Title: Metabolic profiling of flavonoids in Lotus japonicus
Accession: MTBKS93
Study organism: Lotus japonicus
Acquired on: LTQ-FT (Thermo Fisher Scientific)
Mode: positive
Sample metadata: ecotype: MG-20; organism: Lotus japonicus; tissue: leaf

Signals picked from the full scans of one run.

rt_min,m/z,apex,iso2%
35.40,656.1043,1.5e4,-
35.42,271.1878,2.4e4,-
35.42,550.8482,1.8e4,-
35.44,378.0349,5.9e4,-
35.44,380.0319,2.0e4,-
35.44,304.6405,1.4e4,-
35.45,1163.3974,2.3e4,-
35.45,997.7703,1.6e4,-
35.46,997.6268,2.3e4,-
35.47,249.2058,3.9e4,-
35.47,599.1968,3.4e4,-
35.49,266.2323,3.4e4,-
35.49,271.1878,2.8e4,-
35.49,1163.2304,1.8e4,-
35.52,1163.7311,2.4e4,-
35.52,682.1527,2.1e4,-
35.53,1127.6841,1.9e4,-
35.55,997.3411,1.9e4,-
35.55,503.1910,1.3e4,-
35.56,1384.3095,1.7e4,-
35.56,997.1979,1.5e4,-
35.57,703.1335,9.3e4,10
35.58,378.0348,5.9e4,-
35.58,700.1392,4.0e4,-
35.58,249.2059,3.9e4,-
35.58,1127.3342,1.9e4,-
35.58,719.1208,1.8e4,-
35.58,1361.3242,1.7e4,-
35.58,937.0956,1.5e4,-
35.58,735.0854,1.4e4,-
35.58,351.5744,1.3e4,-
35.59,1163.5612,4.7e4,-
35.59,375.2308,1.9e4,-
35.60,340.5835,6.5e4,-
35.60,340.5804,3.3e4,-
35.60,1383.3061,2.6e4,-
35.60,1289.4386,1.8e4,-
35.61,1070.8257,2.2e4,-
35.61,1070.9681,1.8e4,-
35.61,227.0570,1.6e4,-
